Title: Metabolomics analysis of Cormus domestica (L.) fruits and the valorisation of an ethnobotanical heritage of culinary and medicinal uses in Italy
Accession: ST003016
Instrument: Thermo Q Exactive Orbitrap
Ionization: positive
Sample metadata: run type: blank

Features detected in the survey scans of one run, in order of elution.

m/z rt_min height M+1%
238.8837 12.35 3.0e5 -
307.9772 12.35 2.9e5 -
250.9920 12.35 2.9e5 -
241.0680 12.35 2.7e5 -
132.1017 12.36 3.0e5 -
167.9879 12.36 2.7e5 -
145.0493 12.37 7.3e5 -
83.0102 12.37 4.3e5 -
241.1043 12.37 4.1e5 -
199.0575 12.37 3.9e5 -
108.9259 12.37 3.3e5 -
211.1439 12.37 3.2e5 -
237.1457 12.37 9.9e5 -
702.8629 12.37 8.8e5 -
161.0563 12.37 4.8e5 -
230.9660 12.37 4.3e5 -
285.1307 12.37 3.4e5 -
128.0693 12.37 3.4e5 -
393.2092 12.37 3.1e5 -
297.2400 12.37 2.9e5 -
301.0751 12.38 8.2e5 -
147.0649 12.38 3.3e5 -
73.0133 12.38 3.3e5 -
94.0650 12.38 3.1e5 -
174.9827 12.38 2.7e5 -
149.0182 12.38 8.4e5 -
141.9584 12.38 7.8e5 -
349.2346 12.38 4.1e5 -
153.0520 12.38 3.9e5 -
203.0607 12.38 3.6e5 -
337.1983 12.38 3.2e5 -
639.4951 12.39 5.2e5 -
245.1284 12.39 3.9e5 -
237.0737 12.39 3.2e5 -
157.0018 12.39 2.8e5 -
225.1457 12.39 4.1e5 -
155.0316 12.39 3.7e5 -
272.9441 12.40 1.2e6 -
389.3969 12.40 3.1e5 -
235.1301 12.40 2.9e5 -
378.8541 12.40 2.8e5 -
218.9196 12.40 3.4e5 -
107.9666 12.40 3.0e5 -
523.6000 12.40 2.9e5 -
125.1072 12.41 2.8e5 -
149.0068 12.41 1.0e6 -
215.0522 12.41 3.5e5 -
251.1250 12.42 6.0e5 -
184.9767 12.42 2.8e5 -
238.8837 12.42 2.8e5 -
306.9319 12.42 4.4e5 -
228.9555 12.42 4.4e5 -
196.0137 12.42 2.8e5 -
97.0283 12.42 2.8e5 -
90.9790 12.43 5.2e5 -
337.1982 12.44 4.0e5 -
170.9931 12.44 3.4e5 -
282.0476 12.45 2.9e5 -
372.8817 12.45 2.8e5 -
267.1564 12.45 5.0e5 -
147.0650 12.45 3.3e5 -
652.8252 12.45 3.2e5 -
690.8293 12.45 2.9e5 -
265.1793 12.46 3.8e5 -
363.9293 12.46 2.9e5 -
362.2408 12.46 3.7e5 -
129.0030 12.46 2.8e5 -
367.2451 12.47 3.5e5 -
91.0388 12.47 3.4e5 -
578.8213 12.47 2.9e5 -
634.8755 12.47 1.1e6 -
83.0102 12.47 4.0e5 -
174.9827 12.47 3.2e5 -
498.9007 12.48 2.3e6 -
204.9568 12.48 1.8e6 -
305.1570 12.48 8.1e5 -
141.9584 12.49 8.8e5 -
517.3706 12.49 4.0e5 -
73.0133 12.49 3.2e5 -
179.0674 12.49 3.2e5 -
365.1056 12.49 3.2e5 -
209.0004 12.49 2.8e5 -
255.1199 12.49 5.4e5 -
120.9590 12.49 2.9e5 -
313.9567 12.49 2.8e5 -
149.0230 12.50 1.6e6 -
103.1309 12.50 1.4e6 -
172.0942 12.50 3.8e5 -
94.0650 12.50 3.6e5 -
431.9164 12.50 3.0e5 -
167.0676 12.50 2.8e5 -
115.0751 12.50 2.8e5 -
174.9827 12.50 2.8e5 -
352.8972 12.50 2.7e5 -
297.2401 12.50 3.4e5 -
123.0501 12.50 3.4e5 -
128.0694 12.50 2.7e5 -
560.8712 12.51 1.4e6 -
181.0831 12.51 1.0e6 -
116.9901 12.51 6.1e5 -
212.9352 12.51 4.3e5 -
196.0137 12.51 3.6e5 -
569.4304 12.51 3.4e5 -
183.0625 12.51 7.7e5 -
136.0731 12.51 6.7e5 -
165.0882 12.51 4.3e5 -
171.0332 12.51 3.3e5 -
247.8987 12.51 3.2e5 -
132.1017 12.51 3.1e5 -
282.0481 12.51 3.1e5 -
184.9768 12.51 2.9e5 -
75.0997 12.52 1.4e6 -
87.0776 12.52 3.1e5 -
384.8711 12.52 6.2e5 -
104.1068 12.52 3.4e5 -
413.3014 12.52 3.2e5 -
149.0058 12.53 1.0e6 -
187.0575 12.53 9.5e5 -
135.9997 12.53 3.9e5 -
195.0176 12.53 3.8e5 -
252.9605 12.53 3.8e5 -
197.1282 12.53 3.7e5 -
101.0031 12.53 3.4e5 -
238.8837 12.53 3.4e5 -
135.9925 12.53 3.2e5 -
172.9707 12.53 2.7e5 -
690.8299 12.53 3.2e5 -
172.1021 12.53 2.7e5 -
253.1407 12.55 1.7e6 -
299.1464 12.55 3.7e5 -
218.9196 12.55 3.4e5 -
249.1093 12.55 3.2e5 -
174.9826 12.55 3.2e5 -
141.1384 12.55 9.0e5 -
146.0810 12.55 4.0e5 -
125.1072 12.55 3.5e5 -
157.0018 12.55 3.0e5 -
225.1094 12.56 1.7e6 -
141.9584 12.56 8.8e5 -
387.0565 12.56 8.7e5 -
213.1092 12.56 6.5e5 -
183.0987 12.56 6.0e5 -
584.8376 12.56 4.8e5 -
280.1623 12.56 4.7e5 -
104.0704 12.56 4.6e5 -
351.2502 12.56 4.1e5 -
307.9773 12.56 3.4e5 -
115.0752 12.56 3.1e5 -
143.0680 12.56 2.9e5 -
131.1622 12.56 1.3e6 -
297.1960 12.56 1.3e6 -
353.1451 12.56 8.0e5 -
518.8472 12.56 4.3e5 -
158.0866 12.56 4.1e5 -
566.8882 12.57 1.5e6 -
589.4793 12.57 3.2e5 -
236.0713 12.57 1.7e6 -
90.9789 12.57 6.9e5 -
197.1281 12.57 3.6e5 -
215.1251 12.58 7.8e5 -
197.0782 12.58 1.2e6 -
249.1571 12.58 7.4e5 -
91.9798 12.58 5.8e5 -
379.2814 12.58 5.3e5 -
271.1514 12.58 3.8e5 -
322.9517 12.58 3.6e5 -
125.0959 12.58 3.3e5 -
141.0909 12.58 3.3e5 -
282.0479 12.58 3.2e5 -
492.8837 12.59 1.7e6 -
211.0937 12.59 1.1e6 -
340.9315 12.59 6.1e5 -
832.8207 12.59 4.4e5 -
419.3147 12.59 4.3e5 -
372.3186 12.59 3.7e5 -
430.2432 12.59 3.4e5 -
838.8374 12.59 4.7e5 -
606.4726 12.59 3.1e5 -
381.2972 12.59 2.9e5 -
338.1663 12.60 3.8e5 -
241.1044 12.60 3.8e5 -
202.9458 12.60 3.7e5 -
108.9259 12.60 3.2e5 -
225.0342 12.60 9.7e5 -
349.1831 12.60 4.9e5 -
128.9887 12.60 4.1e5 -
242.2839 12.61 1.8e6 17
242.9253 12.61 7.6e5 -
494.5654 12.61 4.3e5 -
164.9466 12.61 3.5e5 -
285.1308 12.61 3.1e5 -
314.8850 12.61 2.3e6 -
261.1306 12.61 1.4e6 -
217.0680 12.61 8.9e5 -
80.9477 12.61 7.6e5 -
615.4953 12.61 4.7e5 -
174.1850 12.61 4.3e5 -
171.0332 12.61 4.0e5 -
278.8928 12.61 3.9e5 -
203.0426 12.61 3.6e5 -
160.0054 12.61 2.9e5 -
171.0737 12.62 5.4e5 -
211.1300 12.62 4.7e5 -
381.2608 12.62 4.1e5 -
315.1776 12.62 3.8e5 -
299.1463 12.62 3.6e5 -
168.9956 12.62 1.6e6 -
241.1407 12.62 1.3e6 -
297.1671 12.62 4.8e5 -
142.0837 12.62 4.2e5 -
172.1022 12.62 3.4e5 -
229.1407 12.63 8.9e5 -
442.3005 12.63 4.7e5 -
155.0316 12.63 4.0e5 -
311.1827 12.63 3.5e5 -
116.9717 12.63 3.5e5 -
130.0555 12.63 3.1e5 -
590.5501 12.64 9.2e5 -
770.8502 12.64 6.2e5 -
419.3513 12.64 6.0e5 -
621.4458 12.64 5.3e5 -
379.2450 12.64 3.7e5 -
104.1068 12.64 3.6e5 -
572.4345 12.64 3.6e5 -
475.4140 12.64 1.7e6 29
560.5033 12.64 1.7e6 40
107.0490 12.64 1.2e6 -
172.9876 12.64 7.6e5 -
943.7343 12.64 5.3e5 -
326.9028 12.64 3.3e5 -
523.6000 12.64 3.2e5 -
247.0120 12.64 3.1e5 -
215.0886 12.64 2.7e5 -
123.0501 12.65 3.5e5 -
128.0692 12.65 2.9e5 -
586.8347 12.65 2.7e5 -
615.4294 12.65 4.8e5 -
176.0227 12.65 3.5e5 -
238.8837 12.65 3.4e5 -
578.8207 12.65 3.4e5 -
378.8541 12.65 3.2e5 -
641.5109 12.66 1.0e6 49
562.5198 12.66 6.5e5 -
328.8997 12.66 4.1e5 -
333.0484 12.66 3.3e5 -
297.2399 12.66 3.0e5 -
245.1146 12.67 8.5e5 -
149.0201 12.67 3.4e5 -
327.1775 12.67 1.0e6 -
165.0883 12.67 3.9e5 -
91.0388 12.67 3.3e5 -
431.9171 12.67 3.1e5 -
155.1539 12.68 4.0e5 -
218.9196 12.68 3.5e5 -
287.1327 12.68 3.3e5 -
413.3013 12.68 3.2e5 -
98.9612 12.68 3.1e5 -
211.1440 12.68 2.9e5 -
217.1043 12.68 2.2e6 -
167.0670 12.68 3.9e5 -
202.1128 12.68 2.7e5 -
245.0782 12.69 6.0e5 -
331.2165 12.69 4.7e5 -
298.1998 12.69 3.3e5 -
269.1721 12.69 3.6e5 -
652.8254 12.69 3.4e5 -
129.0300 12.70 2.1e6 -
628.8585 12.70 1.0e6 -
141.9584 12.70 9.0e5 -
158.0963 12.70 4.0e5 -
363.9292 12.70 3.6e5 -
444.8426 12.70 3.6e5 -
237.0737 12.70 3.1e5 -
285.1307 12.70 2.9e5 -
448.8628 12.70 1.6e6 -
162.9915 12.70 1.2e6 -
120.1017 12.70 1.0e6 -
452.8584 12.70 5.9e5 -
100.1119 12.70 5.6e5 -
202.9458 12.70 4.2e5 -
306.8944 12.70 3.5e5 -
381.2972 12.70 3.4e5 -
365.1057 12.70 3.1e5 -
501.3751 12.70 2.8e5 -
338.1663 12.71 3.5e5 -
216.9224 12.71 1.0e6 -
128.1431 12.71 7.5e5 -
180.1355 12.71 6.8e5 -
143.0677 12.71 3.8e5 -
289.1774 12.71 3.7e5 -
149.0230 12.72 1.6e6 -
316.8838 12.72 1.6e6 -
191.0313 12.72 5.9e5 -
285.1670 12.72 5.4e5 -
218.9197 12.72 2.9e5 -
395.2763 12.72 2.8e5 -
199.0937 12.72 7.7e5 -
205.0861 12.72 4.3e5 -
101.0031 12.72 3.4e5 -
128.0702 12.72 2.9e5 -
380.8755 12.73 1.4e6 -
227.9545 12.73 1.1e6 -
149.0182 12.73 9.2e5 -
172.9875 12.73 6.6e5 -
303.8972 12.73 6.3e5 -
159.9670 12.73 3.7e5 -
135.9997 12.73 3.5e5 -
172.0325 12.73 3.1e5 -
237.1094 12.74 1.2e6 -
195.0986 12.74 6.8e5 -
186.1178 12.74 5.6e5 -
235.9097 12.74 4.8e5 -
281.1358 12.74 3.7e5 -
90.0912 12.74 3.2e5 -
203.0585 12.74 7.1e5 -
297.0492 12.74 4.0e5 -
431.9166 12.74 3.4e5 -
315.1777 12.74 3.4e5 -
156.9540 12.75 6.1e5 -
197.1282 12.75 3.4e5 -
184.9768 12.75 3.3e5 -
104.1068 12.75 3.0e5 -
287.1324 12.75 3.5e5 -
174.9825 12.75 3.1e5 -
176.0227 12.75 3.0e5 -
152.0083 12.75 3.0e5 -
529.4608 12.76 4.0e5 -
411.2713 12.76 3.4e5 -
104.0704 12.76 2.8e5 -
551.4429 12.76 9.0e5 39
164.9466 12.76 3.8e5 -
297.2400 12.76 3.0e5 -
108.9259 12.76 2.9e5 -
255.1490 12.77 3.8e5 -
367.2450 12.77 3.3e5 -
696.8460 12.77 7.4e5 -
133.0291 12.77 6.4e5 -
326.9030 12.77 3.6e5 -
149.0230 12.78 1.9e6 -
202.1799 12.78 4.4e5 -
125.1072 12.78 3.1e5 -
313.9566 12.78 3.1e5 -
372.3187 12.78 3.6e5 -
73.0133 12.78 3.1e5 -
285.1307 12.78 2.9e5 -
186.0452 12.79 5.7e5 -
257.1356 12.79 3.5e5 -
179.0673 12.79 3.5e5 -
363.9292 12.79 2.8e5 -
133.0023 12.79 5.5e5 -
501.3758 12.79 3.8e5 -
269.1722 12.79 3.1e5 -
548.4023 12.79 3.0e5 -
97.0283 12.80 3.7e5 -
179.1038 12.80 2.9e5 -
173.0418 12.80 1.1e6 -
201.0367 12.80 1.1e6 -
606.4726 12.80 3.9e5 -
297.0493 12.80 3.7e5 -
262.9160 12.80 3.4e5 -
168.9191 12.80 3.3e5 -
174.9826 12.80 3.1e5 -
128.0697 12.80 2.9e5 -
259.0937 12.81 5.3e5 -
171.0332 12.81 4.0e5 -
203.0425 12.81 3.5e5 -
245.1284 12.81 3.2e5 -
322.9515 12.81 3.0e5 -
101.0032 12.81 2.9e5 -
236.9066 12.81 6.6e5 -
311.1827 12.81 4.4e5 -
440.8688 12.81 3.8e5 -
152.0083 12.81 3.2e5 -
289.1774 12.81 3.1e5 -
262.9923 12.81 3.0e5 -
83.0102 12.81 2.9e5 -
700.6080 12.82 6.5e5 -
249.1094 12.82 3.8e5 -
881.7559 12.82 8.3e5 -
217.1432 12.82 3.3e5 -
271.1514 12.82 3.2e5 -
205.0565 12.83 7.1e5 -
548.4022 12.83 3.3e5 -
215.0522 12.84 3.6e5 -
115.0752 12.84 3.4e5 -
212.9352 12.84 3.2e5 -
175.0575 12.84 4.1e5 -
218.9196 12.84 3.7e5 -
91.0388 12.84 3.2e5 -
117.1466 12.84 3.1e5 -
372.8816 12.85 3.7e5 -
128.0699 12.85 3.6e5 -
196.0138 12.85 3.4e5 -
587.5479 12.85 3.3e5 -
338.1666 12.85 3.1e5 -
132.1018 12.85 3.0e5 -
125.1072 12.85 2.8e5 -
99.0439 12.85 3.0e5 -
169.0467 12.86 5.5e5 -
142.0837 12.86 3.9e5 -
